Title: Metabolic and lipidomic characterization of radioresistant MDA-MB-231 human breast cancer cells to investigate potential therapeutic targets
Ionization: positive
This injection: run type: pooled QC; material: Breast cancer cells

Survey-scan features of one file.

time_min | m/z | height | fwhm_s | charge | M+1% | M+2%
0.87 | 758.3 | 3.7e4 | 1 | - | - | -
0.87 | 703.5 | 7.2e4 | 1 | - | - | -
0.87 | 734.5 | 7.0e4 | 1 | - | - | -
0.87 | 783.5 | 4.8e4 | 2 | - | - | -
0.87 | 788.5 | 4.3e4 | 1 | - | - | -
0.88 | 615.1 | 3.7e4 | 1 | 1 | 58 | -
0.90 | 506.8 | 1.7e5 | 0 | - | - | -
0.90 | 732.6 | 1.5e5 | 1 | 1 | 38 | -
0.90 | 782.4 | 1.0e5 | 1 | 1 | 68 | -
0.90 | 754.5 | 5.9e4 | 1 | - | - | -
0.90 | 759.7 | 4.5e4 | 0 | - | - | -
0.90 | 718.6 | 3.7e4 | 1 | - | - | -
0.91 | 732.5 | 1.1e5 | 1 | 1 | 49 | -
0.91 | 754.5 | 4.6e4 | 1 | 1 | 43 | -
0.91 | 762.3 | 4.2e4 | 1 | - | - | -
0.91 | 788.3 | 4.0e4 | 1 | - | - | -
0.91 | 758.4 | 4.4e4 | 1 | - | - | -
0.91 | 760.7 | 3.4e5 | 2 | 1 | 44 | 24
0.91 | 734.7 | 9.2e4 | 1 | - | - | -
0.91 | 787.1 | 7.7e4 | 1 | - | - | -
0.91 | 785.5 | 3.5e4 | 3 | - | - | -
0.91 | 721.7 | 3.8e4 | 2 | 1 | 41 | -
0.92 | 506.7 | 1.9e5 | 2 | - | - | -
0.92 | 720.2 | 1.0e5 | 1 | - | - | -
0.92 | 758.7 | 9.2e4 | 1 | - | - | -
0.92 | 706.5 | 6.3e4 | 2 | 1 | 41 | -
0.92 | 706.9 | 6.2e4 | 1 | 1 | 43 | -
0.92 | 790.5 | 6.0e4 | 1 | 1 | 62 | -
0.92 | 718.4 | 5.9e4 | 1 | 1 | 52 | -
0.92 | 763.4 | 4.9e4 | 1 | - | - | -
0.92 | 769.5 | 4.1e4 | 1 | - | - | -
0.92 | 811.5 | 3.8e4 | 2 | - | - | -
0.92 | 772.8 | 3.7e4 | 1 | 1 | 62 | -
0.92 | 770.6 | 3.7e4 | 2 | 1 | 57 | -
0.92 | 755.7 | 3.5e4 | 2 | - | - | -
0.92 | 788.7 | 7.9e4 | 2 | 1 | 45 | -
0.92 | 746.7 | 7.7e4 | 2 | 1 | 48 | -
0.92 | 703.7 | 7.6e4 | 2 | - | - | -
0.92 | 808.6 | 7.5e4 | 2 | 1 | 65 | -
0.92 | 748.6 | 6.0e4 | 1 | 1 | 40 | -
0.92 | 742.8 | 5.9e4 | 2 | - | - | -
0.92 | 790.6 | 4.9e4 | 1 | 1 | 76 | -
0.92 | 774.8 | 4.6e4 | 1 | 1 | 45 | -
0.92 | 735.6 | 4.3e4 | 2 | 1 | 51 | 29
0.92 | 770.9 | 4.3e4 | 1 | 1 | 49 | -
0.92 | 748.9 | 3.9e4 | 2 | 1 | 61 | -
0.92 | 740.7 | 3.6e4 | 2 | 1 | 47 | -
0.92 | 725.5 | 6.1e4 | 1 | 1 | 59 | -
0.92 | 743.4 | 3.6e4 | 3 | - | - | -
0.93 | 506.6 | 2.1e5 | 1 | 1 | 39 | 15
0.93 | 732.5 | 1.7e5 | 1 | 1 | 55 | -
0.93 | 786.5 | 1.2e5 | 2 | 1 | 59 | -
0.93 | 703.4 | 9.2e4 | 2 | 1 | 66 | 29
0.93 | 754.4 | 6.4e4 | 1 | - | - | -
0.93 | 721.4 | 6.3e4 | 2 | 1 | 27 | 17
0.93 | 756.6 | 6.0e4 | 2 | 1 | 40 | -
0.93 | 808.3 | 5.4e4 | 1 | 1 | 44 | -
0.93 | 718.6 | 4.5e4 | 2 | - | - | -
0.93 | 728.5 | 3.7e4 | 1 | 1 | 66 | -
0.93 | 760.5 | 3.2e5 | 1 | 1 | 41 | -
0.93 | 732.6 | 2.0e5 | 1 | 1 | 47 | -
0.93 | 782.6 | 1.5e5 | 3 | 1 | 54 | -
0.93 | 720.5 | 1.0e5 | 2 | 1 | 27 | 17
0.93 | 734.5 | 9.1e4 | 1 | 1 | 43 | 17
0.93 | 758.5 | 8.1e4 | 1 | 1 | 63 | -
0.93 | 754.6 | 7.8e4 | 2 | - | - | -
0.93 | 788.4 | 7.8e4 | 1 | 1 | 39 | -
0.93 | 746.4 | 7.6e4 | 1 | 1 | 66 | -
0.93 | 784.6 | 7.4e4 | 2 | - | - | -
0.93 | 706.5 | 6.9e4 | 1 | 1 | 54 | 21
0.93 | 768.5 | 6.8e4 | 1 | 1 | 53 | -
0.93 | 742.5 | 6.8e4 | 2 | 1 | 44 | -
0.93 | 810.5 | 5.3e4 | 2 | - | - | -
0.93 | 810.7 | 5.1e4 | 2 | - | - | -
0.93 | 774.4 | 4.6e4 | 1 | - | - | -
0.93 | 744.6 | 4.5e4 | 2 | 1 | 49 | -
0.93 | 780.6 | 4.2e4 | 2 | - | - | -
0.93 | 794.4 | 4.2e4 | 1 | 1 | 42 | -
0.93 | 790.3 | 4.1e4 | 1 | 1 | 57 | -
0.93 | 772.4 | 3.8e4 | 2 | - | - | -
0.93 | 798.5 | 3.6e4 | 1 | 1 | 50 | -
0.93 | 796.6 | 3.6e4 | 4 | - | - | -
0.93 | 770.4 | 3.5e4 | 1 | 1 | 60 | -
0.93 | 730.5 | 3.5e4 | 2 | 1 | 68 | -
0.93 | 721.4 | 4.2e4 | 2 | 1 | 40 | 26
0.94 | 614.9 | 7.9e4 | 1 | 1 | 42 | -
0.94 | 617.0 | 7.1e4 | 1 | 1 | 26 | -
0.94 | 632.8 | 5.4e4 | 1 | 1 | 47 | -
0.94 | 616.2 | 5.1e4 | 0 | - | - | -
0.94 | 598.8 | 4.8e4 | 1 | 1 | 61 | -
0.94 | 631.1 | 4.5e4 | 1 | - | - | -
0.94 | 612.7 | 4.1e4 | 1 | 1 | 63 | -
0.94 | 598.4 | 4.0e4 | 1 | - | - | -
0.94 | 630.6 | 3.9e4 | 1 | - | - | -
0.94 | 613.1 | 3.8e4 | 1 | - | - | -
0.94 | 616.6 | 3.7e4 | 1 | - | - | -
0.94 | 601.0 | 3.7e4 | 1 | - | - | -
0.94 | 600.6 | 3.7e4 | 1 | 1 | 46 | -
0.94 | 595.1 | 3.6e4 | 1 | 1 | 37 | -
0.94 | 725.6 | 8.1e4 | 1 | 1 | 47 | -
0.94 | 803.0 | 5.2e4 | 1 | - | - | -
0.94 | 787.1 | 4.1e4 | 1 | - | - | -
0.95 | 760.6 | 3.3e5 | 0 | - | - | -
0.95 | 782.6 | 1.7e5 | 1 | 1 | 50 | -
0.95 | 734.6 | 9.7e4 | 1 | - | - | -
0.95 | 703.6 | 8.1e4 | 1 | 1 | 47 | -
0.95 | 758.6 | 8.0e4 | 1 | 1 | 57 | -
0.95 | 507.6 | 7.8e4 | 1 | 1 | 48 | -
0.95 | 768.6 | 7.3e4 | 1 | - | - | -
0.95 | 733.7 | 6.9e4 | 0 | - | - | -
0.95 | 784.6 | 6.8e4 | 1 | - | - | -
0.95 | 808.8 | 6.2e4 | 1 | - | - | -
0.95 | 744.7 | 4.3e4 | 1 | - | - | -
0.95 | 747.6 | 4.1e4 | 1 | - | - | -
0.95 | 774.6 | 4.0e4 | 1 | 1 | 55 | -
0.95 | 718.6 | 3.8e4 | 1 | - | - | -
0.95 | 770.6 | 3.6e4 | 1 | - | - | -
0.95 | 787.5 | 4.4e4 | 1 | - | - | -
0.95 | 788.5 | 4.6e4 | 1 | - | - | -
0.96 | 760.7 | 2.1e5 | 1 | 1 | 50 | -
0.96 | 754.6 | 6.9e4 | 0 | - | - | -
0.96 | 703.6 | 6.3e4 | 0 | - | - | -
0.96 | 725.6 | 5.9e4 | 0 | - | - | -
0.96 | 746.7 | 5.6e4 | 1 | - | - | -
0.97 | 506.5 | 5.9e4 | 1 | - | - | -
0.97 | 614.9 | 5.0e4 | 1 | - | - | -
0.97 | 613.0 | 4.1e4 | 1 | 1 | 58 | -
0.97 | 507.2 | 6.8e4 | 1 | 1 | 47 | -
0.97 | 733.0 | 5.8e4 | 1 | 1 | 43 | -
0.98 | 761.3 | 7.2e4 | 1 | - | - | -
0.98 | 760.5 | 1.8e5 | 0 | 1 | 47 | 20
0.98 | 732.6 | 7.2e4 | 1 | 1 | 56 | -
0.98 | 786.5 | 6.7e4 | 1 | 1 | 62 | -
0.98 | 783.7 | 4.6e4 | 1 | 1 | 52 | -
0.98 | 758.6 | 4.5e4 | 0 | 1 | 67 | -
0.98 | 734.4 | 4.4e4 | 1 | 1 | 55 | -
0.98 | 746.3 | 4.0e4 | 0 | - | - | -
0.98 | 746.6 | 3.9e4 | 1 | 1 | 55 | -
0.98 | 788.5 | 3.9e4 | 1 | 1 | 50 | -
0.98 | 768.5 | 3.7e4 | 1 | 1 | 58 | -
0.99 | 1012.0 | 4.1e4 | 1 | - | - | -
1.00 | 760.7 | 6.0e4 | 1 | - | - | -
1.00 | 1011.8 | 4.0e4 | 1 | - | - | -
1.00 | 802.2 | 3.7e4 | 1 | - | - | -
1.01 | 507.6 | 4.7e4 | 1 | 1 | 38 | -
1.02 | 802.8 | 7.5e4 | 5 | - | - | -
1.02 | 761.6 | 4.5e4 | 2 | - | - | -
1.02 | 787.1 | 8.7e4 | 2 | - | - | -
1.02 | 802.7 | 5.5e4 | 2 | - | - | -
1.02 | 800.6 | 5.0e4 | 6 | - | - | -
1.02 | 732.5 | 4.3e4 | 3 | - | - | -
1.02 | 819.1 | 4.2e4 | 3 | - | - | -
1.02 | 1012.0 | 7.2e4 | 5 | - | - | -
1.02 | 802.3 | 5.2e4 | 6 | - | - | -
1.02 | 1010.5 | 5.1e4 | 2 | - | - | -
1.02 | 818.8 | 5.1e4 | 13 | 1 | 55 | -
1.02 | 801.1 | 5.4e4 | 4 | - | - | -
1.02 | 761.4 | 4.5e4 | 4 | - | - | -
1.02 | 803.7 | 4.4e4 | 2 | - | - | -
1.03 | 800.4 | 4.2e4 | 4 | - | - | -
1.03 | 732.5 | 4.0e4 | 2 | 1 | 61 | -
1.03 | 507.5 | 4.0e4 | 4 | 1 | 45 | -
1.03 | 1011.8 | 4.8e4 | 1 | - | - | -
1.04 | 787.7 | 5.6e4 | 4 | - | - | -
1.05 | 1011.5 | 8.6e4 | 2 | - | - | -
1.05 | 1013.5 | 3.7e4 | 1 | - | - | -
1.05 | 1011.2 | 1.1e5 | 7 | - | - | -
1.05 | 786.0 | 4.2e4 | 1 | - | - | -
1.06 | 804.3 | 3.9e4 | 6 | - | - | -
1.06 | 507.6 | 4.2e4 | 6 | 1 | 40 | -
1.06 | 761.1 | 3.6e4 | 4 | - | - | -
1.06 | 594.7 | 4.0e4 | 8 | - | - | -
1.06 | 818.5 | 3.7e4 | 6 | - | - | -
1.07 | 1010.8 | 7.2e4 | 3 | - | - | -
1.07 | 760.5 | 9.0e4 | 8 | - | - | -
1.07 | 1012.1 | 7.4e4 | 7 | - | - | -
1.08 | 801.5 | 4.7e4 | 7 | - | - | -
1.08 | 786.5 | 9.9e4 | 8 | - | - | -
1.08 | 1013.2 | 4.2e4 | 7 | - | - | -
1.09 | 802.7 | 8.1e4 | 8 | - | - | -
1.09 | 720.4 | 4.0e4 | 7 | - | - | -
1.09 | 787.0 | 9.0e4 | 5 | - | - | -
1.10 | 761.5 | 5.1e4 | 13 | 1 | 59 | -
1.11 | 787.9 | 7.6e4 | 11 | 1 | 50 | -
1.11 | 800.5 | 5.6e4 | 8 | - | - | -
1.11 | 1010.4 | 4.9e4 | 7 | - | - | -
1.11 | 819.5 | 4.3e4 | 4 | - | - | -
1.11 | 788.6 | 4.9e4 | 8 | - | - | -
1.11 | 818.5 | 4.6e4 | 4 | - | - | -
1.12 | 506.6 | 1.0e5 | 10 | 1 | 38 | -
1.12 | 732.5 | 4.9e4 | 5 | - | - | -
1.12 | 785.9 | 3.6e4 | 1 | - | - | -
1.12 | 1013.1 | 4.7e4 | 4 | - | - | -
1.12 | 786.8 | 9.4e4 | 10 | - | - | -
1.13 | 1011.3 | 1.0e5 | 6 | - | - | -
1.13 | 802.0 | 5.2e4 | 5 | - | - | -
1.14 | 1010.8 | 8.7e4 | 2 | - | - | -
1.14 | 802.0 | 6.1e4 | 11 | - | - | -
1.14 | 786.0 | 5.7e4 | 2 | - | - | -
1.14 | 800.9 | 5.6e4 | 10 | - | - | -
1.14 | 803.9 | 5.1e4 | 6 | 1 | 53 | -
1.14 | 820.2 | 3.5e4 | 6 | - | - | -
1.14 | 803.2 | 7.1e4 | 2 | 1 | 62 | -
1.14 | 1009.3 | 3.8e4 | 8 | - | - | -
1.15 | 803.1 | 7.8e4 | 10 | - | - | -
1.16 | 1012.2 | 6.9e4 | 6 | - | - | -
1.16 | 507.6 | 4.4e4 | 3 | - | - | -
1.16 | 761.2 | 4.0e4 | 6 | - | - | -
1.17 | 1011.7 | 7.2e4 | 1 | - | - | -
1.17 | 803.6 | 5.9e4 | 10 | - | - | -
1.17 | 786.7 | 1.1e5 | 17 | - | - | -
1.17 | 732.5 | 4.4e4 | 3 | - | - | -
1.17 | 819.0 | 5.2e4 | 9 | - | - | -
1.18 | 786.5 | 9.5e4 | 6 | - | - | -
1.18 | 760.5 | 9.3e4 | 6 | - | - | -
1.19 | 802.7 | 7.2e4 | 5 | - | - | -
1.19 | 720.3 | 4.0e4 | 3 | - | - | -
1.19 | 506.6 | 1.2e5 | 9 | - | - | -
1.19 | 787.3 | 9.3e4 | 12 | - | - | -
1.19 | 802.4 | 6.2e4 | 5 | - | - | -
1.19 | 1010.5 | 5.4e4 | 6 | - | - | -
1.20 | 1011.0 | 9.1e4 | 5 | - | - | -
1.20 | 800.8 | 5.9e4 | 3 | - | - | -
1.20 | 1013.4 | 4.4e4 | 5 | - | - | -
1.21 | 800.1 | 3.6e4 | 7 | - | - | -
1.22 | 563.1 | 3.5e4 | 5 | - | - | -
1.22 | 1012.9 | 5.2e4 | 4 | - | - | -
1.22 | 819.0 | 5.1e4 | 11 | - | - | -
1.23 | 1012.0 | 8.1e4 | 10 | - | - | -
1.23 | 507.7 | 3.7e4 | 1 | - | - | -
1.23 | 732.6 | 4.4e4 | 2 | - | - | -
1.24 | 1012.3 | 7.7e4 | 17 | - | - | -
1.24 | 820.0 | 3.6e4 | 6 | - | - | -
1.24 | 789.1 | 3.7e4 | 7 | - | - | -
1.24 | 1011.2 | 1.1e5 | 12 | - | - | -
1.24 | 761.4 | 5.3e4 | 7 | - | - | -
1.24 | 804.1 | 5.0e4 | 9 | - | - | -
1.24 | 800.8 | 5.0e4 | 1 | - | - | -
1.24 | 819.3 | 4.7e4 | 5 | - | - | -
1.25 | 1011.9 | 6.6e4 | 4 | - | - | -
1.25 | 1012.4 | 8.5e4 | 12 | - | - | -
1.25 | 760.8 | 7.7e4 | 1 | - | - | -
1.25 | 803.5 | 5.6e4 | 3 | - | - | -
1.25 | 732.5 | 4.8e4 | 5 | - | - | -
1.26 | 818.4 | 3.7e4 | 3 | - | - | -
1.27 | 786.0 | 3.9e4 | 1 | - | - | -
1.27 | 1013.3 | 4.6e4 | 4 | - | - | -
1.27 | 760.5 | 9.6e4 | 8 | - | - | -
1.27 | 507.6 | 4.3e4 | 11 | - | - | -
1.27 | 732.5 | 4.9e4 | 2 | - | - | -
1.27 | 800.5 | 4.8e4 | 5 | - | - | -
1.28 | 802.8 | 6.9e4 | 2 | - | - | -
1.28 | 801.8 | 5.2e4 | 15 | - | - | -
1.29 | 594.8 | 3.7e4 | 2 | - | - | -
1.29 | 787.2 | 1.0e5 | 9 | 1 | 51 | -
1.30 | 800.5 | 5.8e4 | 3 | - | - | -
1.30 | 819.2 | 4.9e4 | 5 | - | - | -
1.30 | 506.6 | 8.5e4 | 2 | - | - | -
1.30 | 1010.8 | 8.0e4 | 1 | - | - | -
1.30 | 761.5 | 4.9e4 | 11 | - | - | -
1.30 | 802.6 | 7.6e4 | 3 | - | - | -
1.30 | 758.6 | 3.5e4 | 10 | - | - | -
1.31 | 801.0 | 6.4e4 | 20 | - | - | -
1.31 | 788.6 | 4.4e4 | 5 | - | - | -
1.31 | 818.7 | 5.6e4 | 8 | - | - | -
1.31 | 732.5 | 4.7e4 | 7 | - | - | -
1.31 | 1013.6 | 3.5e4 | 2 | - | - | -
1.31 | 786.0 | 5.1e4 | 6 | - | - | -
1.32 | 1013.3 | 5.1e4 | 9 | - | - | -
1.32 | 787.7 | 9.6e4 | 8 | - | - | -
1.32 | 787.7 | 6.9e4 | 6 | - | - | -
1.32 | 800.5 | 4.7e4 | 3 | - | - | -
1.32 | 1013.0 | 5.3e4 | 7 | - | - | -
1.33 | 1010.3 | 4.2e4 | 3 | - | - | -
1.33 | 787.4 | 9.2e4 | 10 | - | - | -
1.33 | 818.2 | 3.8e4 | 5 | - | - | -
1.34 | 802.1 | 3.8e4 | 1 | - | - | -
1.35 | 506.6 | 9.6e4 | 2 | - | - | -
1.35 | 761.8 | 4.4e4 | 1 | - | - | -
1.35 | 818.5 | 4.0e4 | 1 | - | - | -
1.35 | 804.4 | 3.7e4 | 4 | - | - | -
1.35 | 759.0 | 3.6e4 | 4 | - | - | -
1.36 | 801.1 | 6.3e4 | 15 | - | - | -
1.36 | 1011.4 | 1.2e5 | 9 | - | - | -
1.36 | 1010.6 | 5.0e4 | 3 | - | - | -
1.36 | 1012.9 | 4.6e4 | 4 | - | - | -
1.36 | 803.4 | 7.1e4 | 4 | - | - | -
1.36 | 802.7 | 7.2e4 | 7 | - | - | -
1.36 | 506.6 | 1.0e5 | 11 | - | - | -
1.36 | 760.5 | 9.6e4 | 20 | - | - | -
1.37 | 818.6 | 4.8e4 | 6 | - | - | -
1.38 | 761.4 | 5.1e4 | 8 | - | - | -
1.38 | 507.6 | 4.6e4 | 4 | 1 | 41 | -
1.38 | 788.6 | 4.2e4 | 5 | - | - | -
1.38 | 720.3 | 3.6e4 | 5 | 1 | 53 | -
1.39 | 761.7 | 5.0e4 | 2 | - | - | -
1.39 | 1010.7 | 5.9e4 | 3 | - | - | -
1.40 | 802.8 | 8.2e4 | 10 | - | - | -
1.40 | 732.5 | 4.7e4 | 4 | 1 | 59 | -
1.42 | 800.3 | 4.8e4 | 5 | - | - | -
1.42 | 786.7 | 1.1e5 | 6 | 1 | 79 | -
1.42 | 786.1 | 5.4e4 | 1 | - | - | -
1.42 | 1011.2 | 1.1e5 | 4 | - | - | -
1.43 | 804.2 | 4.6e4 | 2 | 1 | 36 | -
1.43 | 507.6 | 4.6e4 | 3 | - | - | -
1.43 | 818.6 | 4.5e4 | 5 | - | - | -
1.44 | 594.8 | 3.7e4 | 13 | - | - | -
1.44 | 800.5 | 5.1e4 | 2 | - | - | -
1.44 | 786.5 | 9.9e4 | 3 | - | - | -
1.44 | 563.1 | 3.5e4 | 6 | 1 | 56 | -
1.44 | 819.1 | 5.3e4 | 10 | - | - | -
1.44 | 594.6 | 3.6e4 | 6 | - | - | -
1.45 | 802.2 | 5.2e4 | 5 | - | - | -
1.45 | 804.0 | 4.6e4 | 15 | - | - | -
1.45 | 819.4 | 4.5e4 | 9 | - | - | -
1.45 | 1013.2 | 4.8e4 | 10 | - | - | -
1.45 | 1011.7 | 6.1e4 | 1 | - | - | -
1.46 | 802.4 | 4.7e4 | 1 | - | - | -
1.46 | 507.5 | 4.1e4 | 6 | - | - | -
1.46 | 802.9 | 8.1e4 | 15 | - | - | -
1.46 | 761.4 | 5.0e4 | 8 | - | - | -
1.47 | 788.0 | 6.2e4 | 6 | - | - | -
1.47 | 758.5 | 3.9e4 | 10 | 1 | 63 | -
1.47 | 786.6 | 9.3e4 | 2 | - | - | -
1.48 | 1012.3 | 8.1e4 | 11 | - | - | -
1.48 | 761.5 | 4.8e4 | 3 | - | - | -
1.48 | 800.4 | 4.7e4 | 3 | - | - | -
1.48 | 819.1 | 4.7e4 | 1 | - | - | -
1.49 | 802.3 | 5.4e4 | 1 | - | - | -
1.49 | 1012.1 | 7.2e4 | 8 | - | - | -
1.49 | 786.7 | 1.0e5 | 14 | - | - | -
1.50 | 1011.5 | 1.1e5 | 9 | - | - | -
1.50 | 760.6 | 7.8e4 | 1 | - | - | -
1.50 | 800.7 | 5.8e4 | 7 | 1 | 79 | -
1.51 | 818.6 | 4.6e4 | 7 | - | - | -
1.51 | 563.1 | 3.5e4 | 4 | - | - | -
1.51 | 732.5 | 5.2e4 | 9 | 1 | 47 | -
1.52 | 507.6 | 4.5e4 | 4 | 1 | 36 | -
1.53 | 1013.2 | 4.8e4 | 14 | - | - | -
1.53 | 787.9 | 6.1e4 | 1 | - | - | -
1.54 | 800.9 | 6.0e4 | 6 | - | - | -
1.54 | 800.7 | 5.9e4 | 2 | - | - | -
1.54 | 760.7 | 7.3e4 | 1 | - | - | -
1.54 | 1010.5 | 5.0e4 | 8 | - | - | -
1.54 | 819.2 | 4.6e4 | 5 | - | - | -
1.54 | 804.5 | 3.9e4 | 4 | - | - | -
1.55 | 786.0 | 4.3e4 | 2 | - | - | -
1.55 | 1011.1 | 9.6e4 | 9 | 1 | 72 | -
1.56 | 563.1 | 3.5e4 | 7 | - | - | -
1.56 | 761.5 | 4.4e4 | 7 | - | - | -
1.57 | 1011.4 | 1.0e5 | 8 | - | - | -
1.57 | 506.6 | 9.5e4 | 5 | 1 | 48 | -
1.57 | 787.1 | 9.3e4 | 5 | - | - | -
1.57 | 819.0 | 4.4e4 | 1 | - | - | -
1.58 | 788.2 | 5.9e4 | 9 | 1 | 51 | -
1.58 | 818.7 | 4.8e4 | 8 | - | - | -
1.59 | 788.6 | 5.0e4 | 8 | - | - | -
1.59 | 818.9 | 5.0e4 | 9 | - | - | -
1.59 | 804.2 | 3.9e4 | 2 | - | - | -
1.59 | 819.2 | 4.8e4 | 1 | - | - | -
1.59 | 800.9 | 6.0e4 | 14 | - | - | -
1.60 | 786.5 | 8.8e4 | 4 | - | - | -
1.60 | 507.5 | 4.4e4 | 2 | - | - | -
1.60 | 1010.1 | 3.7e4 | 5 | - | - | -
1.60 | 1010.9 | 8.0e4 | 1 | - | - | -
1.60 | 800.8 | 5.4e4 | 2 | - | - | -
1.60 | 802.6 | 6.6e4 | 5 | - | - | -
1.61 | 1013.1 | 4.6e4 | 16 | - | - | -
1.61 | 610.9 | 3.9e4 | 10 | - | - | -
1.61 | 507.6 | 3.6e4 | 2 | - | - | -
1.61 | 1011.6 | 8.5e4 | 3 | - | - | -
1.61 | 802.8 | 7.8e4 | 11 | - | - | -
1.61 | 761.2 | 4.0e4 | 1 | - | - | -
1.62 | 1010.7 | 6.0e4 | 1 | - | - | -
1.62 | 732.5 | 5.0e4 | 5 | - | - | -
1.62 | 800.4 | 4.5e4 | 5 | - | - | -
1.62 | 563.2 | 3.8e4 | 4 | - | - | -
1.63 | 1011.1 | 9.4e4 | 6 | - | - | -
1.63 | 506.6 | 1.0e5 | 11 | - | - | -
1.63 | 818.9 | 5.4e4 | 8 | - | - | -
1.63 | 761.7 | 4.6e4 | 1 | - | - | -
1.63 | 784.8 | 3.5e4 | 15 | - | - | -
1.64 | 732.5 | 4.1e4 | 2 | - | - | -
1.64 | 787.7 | 6.1e4 | 3 | - | - | -
1.64 | 801.1 | 6.0e4 | 2 | - | - | -
1.64 | 804.1 | 4.9e4 | 6 | - | - | -
1.64 | 787.1 | 1.0e5 | 6 | 1 | 62 | -
1.65 | 800.5 | 5.0e4 | 6 | - | - | -
1.65 | 1013.4 | 4.2e4 | 4 | - | - | -
1.65 | 760.5 | 8.0e4 | 3 | - | - | -
1.65 | 789.1 | 4.2e4 | 7 | - | - | -
1.65 | 786.2 | 6.2e4 | 2 | - | - | -
1.66 | 758.6 | 3.6e4 | 8 | - | - | -
1.66 | 818.2 | 3.5e4 | 4 | - | - | -
1.67 | 761.6 | 4.1e4 | 1 | - | - | -
1.67 | 1013.6 | 3.9e4 | 3 | - | - | -
1.68 | 803.3 | 7.8e4 | 4 | - | - | -
1.68 | 758.6 | 3.9e4 | 5 | 1 | 66 | -
1.68 | 1012.3 | 7.0e4 | 8 | - | - | -
1.68 | 761.5 | 5.3e4 | 12 | - | - | -
